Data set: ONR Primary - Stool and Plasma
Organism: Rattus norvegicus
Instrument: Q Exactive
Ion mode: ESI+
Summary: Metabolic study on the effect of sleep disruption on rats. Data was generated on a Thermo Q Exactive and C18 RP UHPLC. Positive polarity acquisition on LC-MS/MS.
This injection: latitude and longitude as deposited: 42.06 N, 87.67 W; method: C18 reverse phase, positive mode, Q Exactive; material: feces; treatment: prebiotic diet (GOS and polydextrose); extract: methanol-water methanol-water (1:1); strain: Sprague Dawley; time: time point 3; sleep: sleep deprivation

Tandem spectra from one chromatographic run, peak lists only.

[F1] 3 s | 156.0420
>20%:
156.0421, 113.9639, 72.9378, 131.9745
5-20%:
74.0970, 90.9482, 130.0632
<5%:
108.9586, 115.9645, 114.9656, 132.9754, 90.1195, 50.9505, 103.8942, 67.9973, 77.9792, 101.0935, 55.9352, 54.9466

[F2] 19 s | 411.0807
>20%:
311.0647, 293.0540, 365.0753
5-20%:
411.0798, 185.0120, 173.0121, 383.0851, 203.0227, 393.0692, 191.0224, 158.9965, 251.0436, 98.9757, 201.0069, 161.0121, 233.0321, 221.0329, 177.0070, 295.0872
<5%:
312.0684, 143.0014, 334.0812, 291.0379, 170.9964, 116.9860, 84.0813, 149.0117, 215.0222

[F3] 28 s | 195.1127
>20%:
195.1114, 151.1229, 135.0440
5-20%:
135.0915, 96.0449, 168.1020, 123.0920, 101.0601, 58.0659, 166.0721, 137.1077, 136.1001, 84.0811, 191.0389, 136.0471
<5%:
152.1257, 136.0753, 179.1286, 70.0659, 55.0548, 150.0910, 107.0491, 151.0865, 181.0586, 109.0760, 149.1068, 178.0849, 125.0704

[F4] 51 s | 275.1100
>20%:
275.1099
5-20%:
115.0869, 86.0969, 143.0813, 84.0811, 83.0607, 126.0921, 159.8404, 211.7974, 217.1047
<5%:
56.9985

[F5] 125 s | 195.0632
>20%:
135.0442, 58.0660
5-20%:
195.0633, 136.0478, 84.9602, 116.9685, 59.0690
<5%:
102.0594

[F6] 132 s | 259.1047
>20%:
259.1049, 156.1376, 129.1024, 86.0971
5-20%:
84.0815, 143.9857, 71.0860, 209.1327, 95.0087, 181.9701, 84.0446, 130.8292

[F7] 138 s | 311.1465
>20%:
311.1494
5-20%:
193.0971, 251.0708, 84.0813, 86.0972, 55.0551, 73.0552, 70.0660, 50.0094, 72.0815, 213.1348, 277.2279, 265.7959, 133.8898, 60.0100

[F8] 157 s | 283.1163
>20%:
283.1155
5-20%:
84.0814, 237.1972, 82.0660, 70.0658, 86.0967, 81.1142

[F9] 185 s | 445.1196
>20%:
165.0135, 445.1180, 339.0564, 62.9824, 151.0341
5-20%:
149.0187, 86.0969
<5%:
72.0814, 109.1014, 70.0657, 418.7021, 166.0172, 349.1183, 84.0813, 137.0600, 228.0972, 129.1022, 69.9954

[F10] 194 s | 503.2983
>20%:
503.2985
5-20%:
86.0967, 140.0679, 70.0657

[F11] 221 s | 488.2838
>20%:
196.1080, 178.0976
5-20%:
184.1083, 110.0711
<5%:
180.1024, 197.1115, 168.1026, 345.1434, 86.0970, 109.1010

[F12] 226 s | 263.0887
>20%:
263.0890
5-20%:
70.0658, 223.1161, 137.1066, 56.9656, 93.0703
<5%:
121.1016, 119.0857, 232.1216, 107.0860, 133.1020, 145.1014, 245.1545, 189.0893, 109.0653, 95.0856, 131.0853, 138.0915, 63.9700, 60.0527

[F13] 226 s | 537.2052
>20%:
537.2050, 149.0709, 150.0742
5-20%:
84.0814, 431.1428, 193.0968, 255.1364, 267.0864, 81.9821, 81.9636

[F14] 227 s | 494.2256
>20%:
202.0837, 494.2239
5-20%:
355.0829, 335.0836, 86.0975, 203.0881, 338.1935, 147.0659

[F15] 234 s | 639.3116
>20%:
345.1547, 224.0653, 389.1434, 514.2290, 212.0659
5-20%:
470.2379, 346.1587, 225.0713, 140.0682, 608.1371, 601.3754, 595.3206, 70.0660, 87.0568, 71.8848

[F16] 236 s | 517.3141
>20%:
517.3146
5-20%:
499.2988, 86.0967, 400.8952, 342.9038, 157.0577, 498.5474, 380.8292, 306.9136
<5%:
56.0023

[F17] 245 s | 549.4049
>20%:
549.3995
5-20%:
158.0922, 175.1195, 379.2436, 70.0658, 325.8586, 108.0579

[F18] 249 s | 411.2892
>20%:
411.2937, 81.0706, 159.1168, 157.1012, 95.0859, 99.0810, 109.1016, 107.0859
5-20%:
393.2798, 145.1013, 105.0703, 197.1325, 121.1013, 225.1642, 147.1167, 171.1170, 93.0703, 119.0859, 211.1483, 131.0856, 251.1799, 69.0707, 113.0966, 183.1173, 187.1484, 169.1015, 185.1328, 253.1940

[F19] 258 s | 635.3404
>20%:
331.1627, 202.0838, 206.0788
5-20%:
148.0735, 327.1689, 204.0631, 140.0684, 332.1660
<5%:
242.7651, 214.9873, 422.8887, 304.7870, 136.1171, 163.1032, 356.9865, 85.0826

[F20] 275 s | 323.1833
>20%:
323.1830
5-20%:
180.1017, 277.1546, 126.0916, 83.0864, 213.1285, 305.1460, 55.0550
<5%:
246.8448, 134.9096, 77.0661

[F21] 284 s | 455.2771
>20%:
455.2741
5-20%:
109.1015, 105.0701, 135.1166, 121.1015, 159.1164, 437.3025
<5%:
119.0858, 107.0851, 95.0862, 420.1016, 145.1021, 93.0705

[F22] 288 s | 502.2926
>20%:
502.2975
5-20%:
148.0732, 260.0899, 485.3366, 315.1668
<5%:
188.0711, 484.3042, 376.9495, 248.1874, 279.7995, 188.2345, 67.0555

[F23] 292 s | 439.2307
>20%:
439.2294
5-20%:
109.1015, 211.0936, 251.1246, 267.1194, 95.0860, 81.0704, 121.1010, 159.1175, 67.0549, 195.0985, 50.9324
<5%:
53.0823

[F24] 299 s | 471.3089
>20%:
471.3055
5-20%:
134.0448, 95.0859, 121.1016, 81.0705, 453.3008, 435.2847, 339.2678, 109.1015, 449.2609, 123.1165, 149.0965, 116.0343, 331.7678, 133.1012, 67.9356
<5%:
195.0527, 181.9498, 119.1598

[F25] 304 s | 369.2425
>20%:
323.2369, 369.2398, 145.1013, 97.0654, 351.2316, 109.0650
5-20%:
199.1482, 305.2263, 197.1323, 95.0860, 213.1642, 147.1165, 211.1481, 333.2212, 209.1329, 107.0859, 324.2396, 133.1010, 227.1796, 119.0861, 177.1278, 159.1167, 163.1120, 105.0702, 83.0498, 123.0805, 81.0704, 173.1326

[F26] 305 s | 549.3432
>20%:
180.1020, 257.1650, 134.0966
5-20%:
181.1044
<5%:
126.0916, 453.7151, 491.6594, 300.2315, 124.0755, 93.9938, 67.9133, 84.8938, 83.9696

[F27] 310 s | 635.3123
>20%:
349.1433, 367.1539, 224.0591
5-20%:
510.2269, 331.1347, 456.2176, 242.0700, 385.1426, 350.1461, 343.1402, 372.1601
<5%:
254.0711, 361.1434, 180.1020, 164.0472, 635.3149, 511.2288, 368.1575, 206.0491, 236.0603, 224.0371, 379.1539, 390.1701, 457.2195, 218.0571, 272.0804, 466.2430, 514.6115

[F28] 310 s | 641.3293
>20%:
224.0658, 337.1498, 212.0660, 315.1679
5-20%:
349.1500, 338.1526
<5%:
225.0690, 641.3273, 355.1617, 212.0866, 213.0682, 316.1708, 180.1028, 202.0846, 621.3286, 287.9306, 309.9402, 180.9453, 136.1036

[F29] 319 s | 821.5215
>20%:
447.2415, 448.2453
5-20%:
429.2306, 449.2491, 430.2338
<5%:
465.2571, 714.5262, 431.2451, 339.1024, 340.7909, 71.0655

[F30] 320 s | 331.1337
>20%:
283.1305, 331.1335
5-20%:
284.1340
<5%:
307.1577, 233.9788, 155.1402, 284.1637, 68.9431

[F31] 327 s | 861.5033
>20%:
435.2486, 80.9485, 471.2241, 413.2655
5-20%:
471.3076, 436.2539, 470.2905, 642.2907, 451.9135, 707.4531, 85.8794, 218.2722, 67.9438
<5%:
61.0497

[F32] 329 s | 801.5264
>20%:
411.2506, 413.2656, 412.2539
5-20%:
414.2688

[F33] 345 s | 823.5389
>20%:
449.2572, 431.2469, 413.2367, 467.2677
5-20%:
450.2618, 448.2446, 395.2252
<5%:
432.2504, 447.2409, 414.2389, 472.2736, 357.2778, 83.0863, 109.1016, 429.2344, 107.0862, 95.0861, 81.0705, 468.2749, 468.1161, 251.7874, 205.0266, 55.0549

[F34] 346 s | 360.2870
>20%:
360.2885, 95.0860, 109.1015, 81.0705, 136.1203, 110.1049, 96.0894, 135.1170, 162.1359, 150.1360, 249.1756, 107.0859, 148.1203, 216.1830, 122.1048, 217.1858, 121.1014, 134.1046, 263.1916, 277.2067, 82.0739, 108.0893, 147.1170, 248.1729, 161.1332, 176.1514, 223.1601, 222.1570

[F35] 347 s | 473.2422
>20%:
80.9485
5-20%:
437.2650, 82.9455, 473.2385
<5%:
435.2476, 449.2572, 450.2584, 455.2770, 95.0858, 93.0703, 123.1504

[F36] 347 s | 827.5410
>20%:
435.2484, 436.2520
5-20%:
437.2635
<5%:
417.2369, 438.2681, 62.9829, 266.0911, 357.2761

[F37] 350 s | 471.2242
>20%:
80.9485, 435.2475, 447.2407
5-20%:
413.2655, 429.2314, 448.2454
<5%:
427.3145, 159.1171, 93.0706, 165.0917, 121.1012, 221.1160, 300.3658, 173.1338, 135.1178, 133.1014, 157.1020, 66.0521

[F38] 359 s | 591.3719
>20%:
277.0893, 591.3718
5-20%:
278.0925, 218.1991, 489.2636, 576.6761, 571.7724, 273.9445, 95.9688

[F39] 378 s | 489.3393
>20%:
489.3344
5-20%:
180.9082, 75.8331, 127.3135, 65.5898, 57.6695, 68.3299, 64.5945

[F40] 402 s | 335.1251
>20%:
335.1260
5-20%:
322.7154, 214.2359, 161.0116, 101.0905, 88.9438

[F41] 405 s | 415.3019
>20%:
415.3023
5-20%:
165.0908, 119.0855, 95.0860, 81.0707, 109.1011
<5%:
301.1676, 145.0735, 71.0864, 69.0707, 104.0340

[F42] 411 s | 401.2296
>20%:
401.2282
5-20%:
383.3315, 149.0960, 191.1062, 287.1255, 109.1016, 177.0918, 135.1168, 143.1421, 339.2880, 161.1315, 151.0759, 194.2224, 83.0861, 178.9872, 121.1016
<5%:
281.1398, 171.0043, 95.0863

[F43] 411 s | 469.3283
>20%:
469.3282, 447.2179
5-20%:
155.0104, 218.2690, 76.9032, 98.9847, 110.0817, 103.8618

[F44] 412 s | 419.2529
>20%:
419.2507
5-20%:
165.0545
<5%:
401.2664, 124.8461, 169.8125, 87.9188, 168.1653, 130.9657, 50.9235

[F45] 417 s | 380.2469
>20%:
339.2201, 357.2309, 321.2096
5-20%:
340.2255, 375.2419, 339.1811, 380.2436
<5%:
362.2382, 87.9942, 118.9456, 103.0683, 74.0898, 80.1125

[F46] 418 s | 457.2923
>20%:
457.2891
5-20%:
115.0367, 95.0859
<5%:
149.0961, 339.6551, 69.0350, 343.8356, 109.1010, 156.0391, 62.0511, 232.8835, 239.1288, 121.1018, 73.0946, 64.9679

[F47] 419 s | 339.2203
>20%:
339.2214, 321.2091
5-20%:
76.0401, 285.0942, 81.0706, 240.1083, 56.9655, 241.8902, 233.8302, 164.0027, 242.8839, 249.8249

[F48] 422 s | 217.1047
>20%:
217.1044
5-20%:
80.9484, 157.0253, 147.1166, 212.9329

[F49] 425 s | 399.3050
>20%:
399.3086
5-20%:
266.7160, 307.0340, 270.3327, 84.9660, 275.0485, 54.9116
<5%:
50.0260

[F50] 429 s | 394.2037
>20%:
371.1875, 353.1769
5-20%:
372.1898, 351.1613, 369.1736, 394.2019
<5%:
158.7975, 349.1454, 354.1831, 53.0403, 67.9876

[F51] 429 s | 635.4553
>20%:
355.2155, 337.2051
5-20%:
373.2264, 356.2184, 635.4585
<5%:
378.2298, 335.9751, 465.3029, 202.9603, 292.8788, 300.3349, 277.7982, 68.0383, 55.0485
